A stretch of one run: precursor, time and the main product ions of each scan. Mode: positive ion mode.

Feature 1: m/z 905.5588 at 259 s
{284.198, 15}, {369.250, 35}, {426.271, 55}, {427.273, 15}
{511.324, 100}, {512.329, 34}, {525.339, 15}, {581.364, 14}
{666.418, 17}, {765.489, 22}

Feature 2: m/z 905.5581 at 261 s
{284.196, 9}, {369.250, 23}, {426.270, 45}, {427.273, 10}
{482.297, 8}, {511.324, 100}, {512.328, 26}, {581.365, 16}
{666.417, 15}, {765.488, 19}

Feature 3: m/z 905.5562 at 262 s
{284.195, 10}, {369.248, 35}, {426.269, 65}, {427.275, 18}
{482.299, 10}, {511.324, 100}, {512.327, 32}, {581.369, 16}
{666.415, 24}, {765.483, 18}

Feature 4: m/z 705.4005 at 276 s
{137.057, 12}, {177.088, 31}, {195.098, 9}, {207.100, 100}
{283.152, 41}, {341.102, 40}, {345.159, 9}, {351.177, 32}
{363.084, 46}, {381.093, 70}

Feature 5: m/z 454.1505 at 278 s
{295.097, 33}, {296.101, 8}, {323.092, 8}, {341.103, 7}
{364.155, 6}, {408.145, 100}, {409.149, 27}, {436.141, 4}

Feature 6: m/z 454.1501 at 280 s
{202.122, 7}, {209.078, 7}, {295.098, 36}, {296.101, 11}
{323.095, 8}, {341.101, 8}, {364.154, 11}, {365.161, 6}
{408.143, 100}, {409.149, 33}

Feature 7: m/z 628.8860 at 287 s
{213.123, 35}, {256.129, 33}, {270.145, 100}, {312.192, 53}
{369.213, 27}, {383.229, 51}, {411.260, 47}, {482.298, 26}
{539.321, 30}, {624.371, 19}

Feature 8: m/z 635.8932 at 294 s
{213.124, 29}, {270.145, 100}, {271.147, 16}, {312.193, 37}
{327.200, 14}, {383.232, 58}, {384.230, 14}, {411.261, 31}
{482.299, 23}, {539.319, 17}

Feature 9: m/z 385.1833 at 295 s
{123.080, 10}, {131.084, 9}, {142.121, 24}, {157.101, 10}
{195.115, 10}, {203.143, 19}, {213.127, 100}, {227.145, 22}
{255.121, 9}, {283.206, 68}

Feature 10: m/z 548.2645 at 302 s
{280.060, 10}, {281.065, 5}, {298.070, 7}, {470.233, 100}
{471.236, 33}, {472.238, 5}, {488.244, 12}, {530.254, 6}

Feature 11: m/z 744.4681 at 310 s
{205.195, 5}, {230.030, 6}, {248.040, 7}, {277.216, 11}
{295.226, 7}, {432.239, 12}, {450.249, 100}, {451.252, 27}
{452.255, 4}

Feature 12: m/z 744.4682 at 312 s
{123.042, 26}, {181.083, 21}, {197.080, 33}, {253.103, 28}
{277.216, 28}, {382.201, 81}, {383.203, 27}, {432.236, 22}
{450.251, 100}, {451.255, 39}

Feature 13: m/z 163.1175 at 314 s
{105.056, 61}, {106.064, 100}, {119.054, 63}, {119.072, 27}
{120.045, 42}, {120.080, 57}, {134.097, 36}, {141.086, 49}
{148.076, 80}, {149.119, 79}

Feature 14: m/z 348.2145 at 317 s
{115.074, 6}, {121.100, 11}, {123.082, 9}, {171.025, 13}
{199.017, 9}, {263.119, 6}, {291.155, 7}, {291.233, 6}
{331.183, 7}, {348.216, 100}

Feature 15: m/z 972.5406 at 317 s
{334.176, 94}, {346.175, 54}, {357.134, 22}, {360.193, 47}
{397.247, 18}, {445.245, 100}, {457.248, 19}, {542.295, 36}
{624.369, 24}, {912.516, 18}

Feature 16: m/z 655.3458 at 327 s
{123.040, 11}, {137.057, 7}, {209.078, 7}, {223.093, 9}
{237.106, 8}, {255.119, 10}, {295.152, 7}, {343.118, 100}
{344.121, 20}, {653.392, 16}

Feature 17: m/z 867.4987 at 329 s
{137.057, 12}, {177.112, 11}, {197.080, 18}, {209.080, 14}
{416.241, 17}, {434.253, 100}, {435.257, 36}, {473.239, 13}
{478.218, 15}, {864.631, 14}

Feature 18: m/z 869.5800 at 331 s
{123.042, 11}, {195.099, 7}, {237.107, 9}, {253.107, 9}
{267.121, 6}, {455.221, 6}, {523.285, 5}, {781.531, 18}
{782.537, 6}, {869.580, 100}

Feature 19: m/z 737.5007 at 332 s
{123.042, 1}, {137.056, 1}, {737.501, 100}

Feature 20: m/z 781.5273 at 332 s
{137.055, 3}, {181.084, 2}, {184.073, 3}, {253.106, 2}
{295.148, 2}, {307.183, 2}, {441.278, 2}, {693.475, 2}
{694.485, 4}, {781.526, 100}

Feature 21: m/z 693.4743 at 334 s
{123.041, 30}, {137.055, 15}, {137.095, 9}, {193.085, 9}
{197.080, 8}, {209.077, 9}, {249.108, 8}, {295.153, 11}
{349.212, 8}, {693.477, 100}

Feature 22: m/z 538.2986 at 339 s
{138.065, 26}, {151.072, 52}, {152.079, 43}, {165.090, 16}
{166.096, 17}, {181.084, 15}, {266.149, 16}, {280.166, 37}
{309.168, 100}, {310.171, 20}

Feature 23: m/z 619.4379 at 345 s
{123.041, 5}, {123.079, 3}, {181.084, 3}, {197.080, 2}
{209.079, 3}, {295.149, 2}, {311.148, 2}, {540.005, 8}
{558.017, 2}, {619.439, 100}

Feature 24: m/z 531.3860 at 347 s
{123.042, 1}, {123.079, 1}, {137.059, 1}, {181.083, 1}
{197.077, 1}, {209.076, 1}, {239.090, 1}, {255.119, 1}
{517.223, 1}, {531.386, 100}

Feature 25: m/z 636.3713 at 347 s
{123.042, 3}, {197.077, 3}, {293.136, 5}, {339.126, 4}
{343.121, 4}, {416.243, 3}, {490.314, 8}, {534.301, 11}
{580.314, 3}, {636.371, 100}

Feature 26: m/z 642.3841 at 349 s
{274.107, 34}, {292.117, 28}, {318.097, 22}, {320.113, 54}
{336.106, 49}, {364.102, 100}, {365.107, 25}, {374.161, 30}
{376.174, 28}, {382.112, 58}

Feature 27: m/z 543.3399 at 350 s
{123.042, 4}, {149.075, 5}, {151.073, 4}, {209.079, 4}
{407.241, 82}, {408.243, 15}, {409.243, 4}, {487.279, 11}
{543.341, 100}

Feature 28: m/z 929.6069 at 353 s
{474.283, 30}, {475.286, 11}, {476.298, 100}, {477.301, 26}
{478.305, 4}

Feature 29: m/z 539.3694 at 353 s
{245.167, 4}, {317.149, 10}, {321.181, 31}, {322.183, 8}
{395.253, 15}, {407.241, 100}, {408.240, 5}

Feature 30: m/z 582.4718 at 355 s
{102.090, 7}, {123.116, 15}, {181.083, 9}, {209.080, 11}
{237.109, 10}, {295.152, 9}, {311.292, 29}, {368.352, 100}
{369.358, 25}, {582.475, 14}

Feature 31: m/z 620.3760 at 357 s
{181.083, 21}, {203.071, 25}, {277.144, 33}, {343.116, 23}
{407.241, 100}, {521.246, 29}, {540.010, 33}, {617.408, 54}
{618.399, 26}, {620.375, 58}

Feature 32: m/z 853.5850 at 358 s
{137.057, 8}, {181.081, 5}, {183.064, 6}, {255.120, 6}
{385.183, 14}, {387.199, 17}, {488.298, 34}, {489.300, 15}
{490.311, 7}, {853.587, 100}

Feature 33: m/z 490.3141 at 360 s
{147.080, 2}, {169.099, 2}, {241.086, 1}, {289.107, 3}
{432.234, 3}, {434.250, 6}, {435.255, 2}, {487.362, 3}
{488.299, 34}, {490.315, 100}

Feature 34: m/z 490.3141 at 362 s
{123.041, 12}, {123.083, 8}, {197.080, 7}, {209.077, 15}
{432.236, 10}, {434.247, 7}, {487.365, 23}, {488.299, 100}
{488.368, 8}, {490.313, 88}

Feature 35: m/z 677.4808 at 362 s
{123.042, 5}, {137.056, 6}, {181.083, 6}, {197.080, 5}
{209.079, 4}, {255.120, 4}, {674.385, 24}, {675.328, 4}
{675.391, 18}, {677.480, 100}

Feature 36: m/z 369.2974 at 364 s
{97.063, 2}, {121.063, 3}, {121.099, 2}, {123.041, 3}
{123.079, 3}, {179.066, 2}, {209.079, 4}, {237.110, 5}
{367.206, 2}, {369.298, 100}

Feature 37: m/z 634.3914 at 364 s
{105.033, 12}, {137.057, 7}, {181.082, 8}, {255.120, 7}
{341.104, 12}, {343.118, 6}, {385.166, 23}, {578.333, 9}
{631.441, 7}, {634.390, 100}

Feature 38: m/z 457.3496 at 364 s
{123.040, 16}, {137.055, 6}, {165.053, 4}, {181.082, 9}
{183.065, 6}, {193.081, 5}, {195.094, 3}, {255.122, 4}
{267.122, 4}, {457.349, 100}

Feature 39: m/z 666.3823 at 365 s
{123.041, 12}, {151.073, 8}, {152.079, 7}, {266.148, 12}
{295.152, 27}, {309.167, 12}, {357.134, 17}, {407.241, 100}
{408.247, 24}, {423.239, 11}

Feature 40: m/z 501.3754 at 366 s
{97.063, 3}, {123.042, 5}, {123.081, 2}, {137.058, 3}
{181.085, 3}, {183.064, 3}, {197.077, 3}, {255.120, 2}
{267.124, 2}, {501.377, 100}

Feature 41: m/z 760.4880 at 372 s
{197.078, 35}, {237.112, 32}, {253.107, 27}, {255.121, 31}
{383.170, 22}, {385.184, 23}, {387.197, 24}, {716.462, 38}
{757.524, 46}, {760.491, 100}

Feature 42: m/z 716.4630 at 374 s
{123.042, 18}, {237.114, 10}, {255.122, 12}, {329.157, 10}
{353.158, 10}, {412.223, 14}, {620.228, 11}, {713.383, 13}
{713.494, 24}, {716.461, 100}

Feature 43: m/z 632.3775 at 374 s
{123.080, 16}, {137.057, 31}, {183.064, 19}, {195.101, 18}
{237.111, 18}, {255.120, 17}, {297.061, 21}, {329.159, 28}
{341.102, 67}, {632.376, 100}

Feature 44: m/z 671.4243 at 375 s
{360.215, 39}, {361.218, 9}, {407.241, 38}, {408.243, 8}
{409.248, 2}, {615.362, 4}, {671.424, 100}

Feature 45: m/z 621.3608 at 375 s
{339.123, 3}, {395.185, 11}, {396.189, 4}, {423.182, 4}
{521.309, 6}, {565.300, 3}, {601.317, 2}, {618.362, 4}
{619.328, 10}, {621.362, 100}

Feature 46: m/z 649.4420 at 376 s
{299.177, 21}, {317.151, 25}, {317.186, 80}, {343.167, 21}
{345.181, 100}, {346.184, 18}, {389.172, 30}, {401.243, 27}
{647.471, 42}, {649.435, 22}

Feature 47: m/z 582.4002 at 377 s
{169.049, 22}, {204.138, 27}, {230.118, 79}, {232.133, 100}
{248.129, 22}, {258.113, 18}, {276.123, 80}, {294.134, 32}
{304.118, 44}, {322.129, 56}

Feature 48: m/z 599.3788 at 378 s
{169.050, 31}, {230.117, 72}, {232.134, 99}, {276.123, 91}
{294.133, 36}, {304.118, 58}, {322.129, 100}, {331.153, 34}
{378.191, 33}, {548.320, 68}

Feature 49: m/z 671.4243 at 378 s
{360.215, 76}, {361.218, 16}, {375.192, 13}, {376.194, 14}
{407.240, 80}, {408.243, 22}, {443.206, 16}, {449.266, 17}
{450.270, 25}, {671.425, 100}

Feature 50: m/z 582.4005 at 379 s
{179.034, 33}, {204.138, 16}, {230.118, 100}, {232.133, 58}
{248.129, 14}, {260.093, 15}, {276.124, 59}, {302.103, 53}
{304.118, 21}, {322.129, 25}

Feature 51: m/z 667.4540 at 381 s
{123.041, 29}, {137.055, 30}, {197.078, 24}, {209.080, 28}
{237.113, 25}, {347.197, 35}, {375.191, 47}, {449.267, 100}
{450.269, 38}, {523.337, 29}

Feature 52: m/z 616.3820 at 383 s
{339.127, 1}, {395.186, 3}, {423.181, 1}, {486.248, 1}
{504.255, 1}, {560.321, 8}, {561.322, 3}, {562.335, 3}
{563.338, 1}, {616.383, 100}

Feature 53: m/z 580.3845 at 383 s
{123.042, 8}, {202.123, 7}, {246.111, 10}, {302.175, 11}
{330.171, 7}, {376.249, 7}, {378.263, 11}, {478.318, 45}
{479.320, 10}, {580.385, 100}

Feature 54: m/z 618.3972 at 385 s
{105.033, 1}, {295.095, 1}, {369.170, 1}, {395.185, 3}
{423.182, 1}, {560.322, 2}, {562.334, 7}, {563.338, 3}
{616.382, 25}, {618.398, 100}

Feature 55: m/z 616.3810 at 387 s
{123.042, 5}, {181.083, 4}, {327.123, 6}, {339.123, 18}
{395.185, 100}, {396.189, 13}, {423.180, 29}, {424.185, 4}
{601.308, 5}, {616.383, 27}

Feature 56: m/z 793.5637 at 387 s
{123.041, 22}, {255.117, 14}, {295.150, 14}, {311.149, 14}
{407.237, 33}, {535.323, 51}, {536.320, 20}, {760.463, 12}
{790.497, 15}, {793.563, 100}

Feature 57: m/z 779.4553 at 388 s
{123.041, 4}, {184.074, 5}, {195.096, 3}, {253.107, 3}
{267.122, 3}, {381.189, 3}, {723.389, 5}, {776.456, 3}
{777.461, 3}, {779.456, 100}

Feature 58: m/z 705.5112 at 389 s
{123.041, 23}, {137.056, 14}, {181.082, 17}, {193.083, 13}
{209.078, 13}, {255.120, 17}, {313.164, 15}, {329.157, 15}
{703.447, 19}, {705.511, 100}

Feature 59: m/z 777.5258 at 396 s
{369.183, 18}, {371.195, 14}, {397.176, 20}, {415.187, 20}
{425.171, 14}, {443.182, 38}, {774.504, 84}, {775.007, 100}
{775.508, 50}, {776.009, 17}

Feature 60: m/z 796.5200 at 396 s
{279.157, 9}, {360.214, 13}, {407.240, 100}, {408.245, 19}
{488.299, 68}, {489.303, 11}, {577.350, 18}, {651.422, 13}
{663.409, 27}, {796.516, 45}

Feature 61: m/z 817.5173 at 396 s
{123.042, 1}, {255.121, 1}, {732.465, 2}, {733.466, 1}
{761.457, 3}, {774.496, 1}, {775.012, 1}, {814.510, 2}
{815.489, 3}, {817.519, 100}

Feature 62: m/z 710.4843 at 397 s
{284.129, 70}, {286.144, 39}, {302.139, 66}, {312.124, 28}
{330.134, 92}, {348.144, 60}, {358.129, 26}, {376.140, 100}
{386.197, 38}, {404.208, 26}

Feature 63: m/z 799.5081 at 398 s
{407.240, 36}, {429.203, 18}, {430.206, 14}, {488.299, 27}
{504.279, 17}, {577.354, 20}, {578.353, 40}, {652.430, 15}
{732.466, 17}, {799.508, 100}

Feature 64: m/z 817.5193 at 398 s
{645.406, 1}, {646.410, 1}, {732.469, 2}, {733.474, 1}
{761.458, 3}, {762.461, 1}, {817.519, 100}

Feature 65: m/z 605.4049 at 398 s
{249.093, 20}, {253.122, 17}, {263.108, 35}, {281.118, 100}
{282.122, 16}, {291.100, 25}, {309.113, 65}, {337.179, 15}
{355.190, 25}, {365.170, 15}

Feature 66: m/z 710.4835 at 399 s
{284.128, 96}, {302.138, 78}, {330.133, 100}, {348.145, 60}
{358.202, 44}, {374.124, 56}, {376.139, 83}, {386.197, 73}
{708.463, 73}, {708.967, 66}

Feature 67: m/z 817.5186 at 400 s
{123.044, 1}, {279.157, 1}, {645.414, 1}, {651.409, 1}
{732.468, 1}, {761.457, 3}, {762.451, 1}, {814.527, 2}
{815.527, 1}, {817.518, 100}

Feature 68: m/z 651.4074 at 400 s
{279.157, 3}, {593.330, 3}, {595.345, 6}, {596.348, 2}
{649.392, 34}, {651.408, 100}

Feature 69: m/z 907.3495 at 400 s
{123.041, 7}, {137.057, 9}, {209.080, 9}, {407.242, 32}
{408.247, 7}, {488.297, 32}, {649.391, 13}, {651.408, 100}
{652.406, 30}, {907.349, 80}

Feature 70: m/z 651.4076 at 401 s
{357.135, 4}, {593.328, 6}, {594.334, 3}, {595.345, 6}
{649.393, 68}, {651.408, 100}

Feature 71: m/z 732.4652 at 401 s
{674.388, 3}, {676.403, 5}, {677.406, 2}, {730.451, 38}
{732.464, 100}

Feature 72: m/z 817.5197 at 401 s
{123.041, 3}, {137.058, 2}, {209.077, 2}, {255.119, 2}
{407.239, 3}, {408.246, 2}, {761.451, 3}, {814.526, 7}
{815.520, 3}, {817.519, 100}

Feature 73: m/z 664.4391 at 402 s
{123.041, 2}, {137.057, 2}, {197.077, 1}, {237.107, 1}
{307.152, 2}, {323.145, 1}, {345.161, 2}, {601.482, 2}
{662.456, 2}, {664.438, 100}

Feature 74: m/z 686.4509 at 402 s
{123.041, 74}, {137.058, 31}, {181.083, 25}, {195.098, 25}
{329.158, 51}, {341.155, 26}, {369.184, 29}, {642.424, 44}
{642.928, 26}, {686.451, 100}

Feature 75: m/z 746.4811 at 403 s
{688.403, 6}, {690.419, 5}, {744.466, 91}, {746.481, 100}

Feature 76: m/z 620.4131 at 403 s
{293.118, 2}, {309.114, 1}, {321.113, 1}, {327.124, 3}
{341.102, 6}, {342.105, 1}, {383.189, 2}, {395.185, 2}
{617.481, 2}, {620.413, 100}

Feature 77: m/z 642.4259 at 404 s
{261.077, 40}, {263.091, 46}, {279.087, 61}, {307.082, 95}
{317.139, 49}, {325.092, 28}, {335.150, 25}, {381.155, 25}
{639.388, 100}, {640.392, 60}

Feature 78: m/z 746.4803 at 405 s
{688.405, 3}, {690.415, 6}, {744.466, 55}, {746.480, 100}

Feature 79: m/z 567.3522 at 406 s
{187.074, 68}, {215.069, 59}, {219.064, 65}, {233.081, 100}
{235.097, 34}, {261.075, 44}, {263.092, 43}, {279.086, 37}
{289.143, 55}, {317.138, 55}

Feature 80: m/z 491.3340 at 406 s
{123.043, 10}, {137.057, 7}, {209.079, 7}, {433.199, 8}
{461.195, 57}, {462.205, 11}, {488.364, 7}, {489.324, 18}
{489.358, 15}, {491.334, 100}

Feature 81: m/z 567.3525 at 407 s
{187.075, 50}, {205.085, 17}, {215.070, 100}, {216.074, 16}
{233.081, 39}, {243.064, 17}, {261.076, 24}, {261.149, 30}
{289.143, 84}, {317.138, 44}

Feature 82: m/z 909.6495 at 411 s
{123.042, 6}, {223.097, 4}, {427.221, 4}, {439.197, 4}
{637.434, 6}, {639.388, 5}, {821.589, 5}, {906.565, 5}
{907.543, 36}, {909.649, 100}

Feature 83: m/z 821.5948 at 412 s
{123.041, 2}, {137.056, 1}, {181.083, 1}, {195.098, 1}
{209.080, 1}, {237.108, 1}, {279.155, 1}, {403.194, 1}
{407.240, 6}, {821.596, 100}

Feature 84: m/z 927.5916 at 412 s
{151.073, 4}, {219.123, 6}, {266.149, 4}, {279.157, 9}
{347.206, 4}, {407.239, 10}, {408.247, 3}, {616.380, 6}
{663.409, 4}, {927.591, 100}

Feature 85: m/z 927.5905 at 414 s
{151.074, 3}, {219.122, 5}, {266.148, 3}, {279.158, 3}
{407.240, 18}, {408.243, 4}, {616.381, 18}, {617.384, 6}
{663.406, 4}, {927.590, 100}

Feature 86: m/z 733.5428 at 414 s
{123.042, 1}, {137.056, 1}, {181.081, 1}, {197.077, 1}
{209.079, 1}, {255.121, 1}, {329.156, 1}, {437.196, 1}
{731.532, 1}, {733.543, 100}

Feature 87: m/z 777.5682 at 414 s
{137.056, 13}, {181.083, 9}, {197.078, 9}, {209.079, 10}
{237.113, 9}, {255.121, 12}, {329.156, 9}, {385.184, 9}
{397.186, 9}, {777.570, 100}

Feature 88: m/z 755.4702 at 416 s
{123.041, 1}, {181.081, 1}, {195.101, 1}, {237.111, 1}
{357.132, 1}, {431.204, 1}, {699.407, 4}, {700.410, 1}
{753.455, 2}, {755.470, 100}

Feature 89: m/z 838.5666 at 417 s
{356.149, 33}, {384.144, 56}, {402.155, 100}, {403.158, 23}
{420.165, 35}, {430.151, 24}, {448.161, 44}, {458.218, 44}
{504.223, 23}, {514.280, 33}

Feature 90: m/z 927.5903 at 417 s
{266.150, 9}, {279.156, 13}, {407.238, 18}, {501.224, 20}
{502.225, 9}, {663.409, 16}, {705.430, 15}, {706.432, 11}
{860.551, 15}, {927.593, 100}

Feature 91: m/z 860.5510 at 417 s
{804.487, 3}, {805.490, 1}, {858.535, 25}, {860.551, 100}

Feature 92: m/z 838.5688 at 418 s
{338.138, 54}, {356.150, 43}, {384.145, 67}, {402.155, 100}
{403.158, 29}, {420.166, 37}, {440.207, 32}, {448.161, 35}
{458.219, 60}, {514.280, 42}

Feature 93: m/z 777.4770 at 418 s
{181.083, 1}, {255.118, 1}, {367.105, 1}, {647.341, 1}
{649.361, 2}, {721.411, 5}, {722.416, 2}, {723.427, 7}
{724.432, 3}, {777.477, 100}

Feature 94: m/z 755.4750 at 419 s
{257.082, 8}, {275.092, 7}, {303.087, 11}, {321.097, 18}
{339.108, 9}, {367.102, 8}, {377.160, 14}, {433.222, 13}
{753.456, 8}, {755.471, 100}

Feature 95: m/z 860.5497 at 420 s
{730.416, 1}, {802.477, 1}, {804.489, 3}, {805.485, 1}
{858.536, 17}, {860.550, 100}

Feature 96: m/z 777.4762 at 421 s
{257.082, 1}, {279.158, 1}, {405.228, 1}, {647.342, 1}
{649.356, 1}, {721.412, 5}, {722.415, 2}, {723.428, 4}
{724.427, 2}, {777.476, 100}

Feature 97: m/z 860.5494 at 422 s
{123.040, 2}, {137.058, 2}, {255.120, 2}, {266.152, 2}
{279.156, 2}, {407.237, 2}, {804.486, 3}, {805.491, 2}
{858.534, 15}, {860.550, 100}

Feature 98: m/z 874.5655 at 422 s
{872.550, 78}, {874.564, 100}

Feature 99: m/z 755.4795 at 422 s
{229.087, 5}, {257.081, 17}, {303.087, 3}, {303.160, 5}
{331.155, 10}, {359.149, 6}, {405.229, 13}, {433.222, 6}
{479.303, 4}, {755.471, 100}

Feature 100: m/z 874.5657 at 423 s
{872.550, 83}, {874.565, 100}

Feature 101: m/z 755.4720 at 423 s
{229.086, 1}, {257.080, 5}, {331.155, 2}, {359.152, 1}
{405.229, 3}, {433.223, 2}, {699.408, 4}, {700.414, 1}
{753.457, 2}, {755.471, 100}

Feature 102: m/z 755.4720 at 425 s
{123.043, 1}, {625.344, 1}, {699.410, 4}, {700.414, 1}
{753.456, 1}, {755.472, 100}

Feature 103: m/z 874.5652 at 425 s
{791.492, 8}, {872.552, 100}, {874.566, 85}

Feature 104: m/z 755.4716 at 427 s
{123.042, 2}, {137.058, 3}, {181.084, 2}, {197.076, 2}
{209.079, 3}, {255.119, 3}, {699.404, 5}, {700.413, 2}
{753.460, 6}, {755.472, 100}

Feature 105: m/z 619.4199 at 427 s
{123.041, 2}, {137.055, 1}, {195.098, 1}, {197.078, 1}
{209.078, 1}, {329.158, 1}, {561.341, 1}, {563.354, 4}
{617.402, 11}, {619.419, 100}

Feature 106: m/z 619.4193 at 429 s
{123.041, 1}, {181.082, 1}, {209.078, 1}, {235.130, 1}
{255.123, 1}, {313.159, 1}, {563.358, 3}, {564.359, 1}
{617.403, 8}, {619.420, 100}

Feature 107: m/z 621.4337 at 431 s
{123.041, 2}, {563.357, 1}, {565.374, 4}, {618.519, 2}
{619.419, 36}, {621.434, 100}

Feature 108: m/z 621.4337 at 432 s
{123.042, 2}, {267.119, 1}, {311.145, 1}, {365.195, 1}
{540.006, 1}, {563.352, 1}, {565.372, 5}, {566.375, 2}
{619.421, 20}, {621.434, 100}

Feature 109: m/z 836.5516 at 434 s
{484.269, 5}, {558.339, 5}, {586.339, 5}, {632.414, 5}
{660.413, 5}, {688.407, 34}, {689.408, 14}, {734.485, 15}
{735.484, 5}, {836.552, 100}

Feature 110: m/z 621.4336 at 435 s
{123.041, 2}, {181.082, 1}, {193.084, 1}, {251.125, 1}
{255.117, 2}, {307.152, 1}, {563.359, 1}, {565.369, 4}
{619.421, 22}, {621.434, 100}

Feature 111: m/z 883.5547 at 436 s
{827.491, 2}, {828.489, 1}, {881.539, 10}, {881.632, 2}
{883.554, 100}

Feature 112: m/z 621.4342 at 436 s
{123.041, 3}, {137.059, 3}, {195.099, 3}, {197.077, 4}
{209.078, 2}, {255.120, 3}, {323.144, 4}, {329.154, 4}
{619.430, 21}, {621.434, 100}

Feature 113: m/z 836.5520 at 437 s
{484.269, 5}, {512.264, 5}, {558.344, 5}, {586.340, 8}
{660.410, 6}, {688.405, 25}, {689.407, 9}, {734.485, 11}
{762.479, 6}, {836.552, 100}

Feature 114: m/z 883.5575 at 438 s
{123.042, 1}, {137.055, 1}, {164.081, 1}, {223.096, 1}
{255.123, 1}, {459.235, 1}, {827.505, 2}, {881.540, 8}
{881.633, 7}, {883.556, 100}

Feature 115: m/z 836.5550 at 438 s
{123.042, 7}, {137.057, 6}, {484.272, 9}, {512.267, 8}
{586.337, 12}, {660.408, 9}, {688.409, 25}, {689.415, 9}
{734.487, 13}, {836.555, 100}

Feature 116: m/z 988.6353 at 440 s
{123.042, 1}, {137.057, 1}, {369.190, 1}, {932.577, 1}
{933.569, 1}, {986.621, 13}, {988.636, 100}

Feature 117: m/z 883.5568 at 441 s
{123.040, 3}, {375.107, 4}, {385.167, 4}, {431.171, 3}
{487.236, 7}, {561.308, 9}, {562.313, 3}, {881.541, 7}
{881.638, 9}, {883.557, 100}

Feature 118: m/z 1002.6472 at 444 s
{1000.633, 81}, {1002.647, 100}

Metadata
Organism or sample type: Mortierella alpina
Acquired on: impact HD
Preparation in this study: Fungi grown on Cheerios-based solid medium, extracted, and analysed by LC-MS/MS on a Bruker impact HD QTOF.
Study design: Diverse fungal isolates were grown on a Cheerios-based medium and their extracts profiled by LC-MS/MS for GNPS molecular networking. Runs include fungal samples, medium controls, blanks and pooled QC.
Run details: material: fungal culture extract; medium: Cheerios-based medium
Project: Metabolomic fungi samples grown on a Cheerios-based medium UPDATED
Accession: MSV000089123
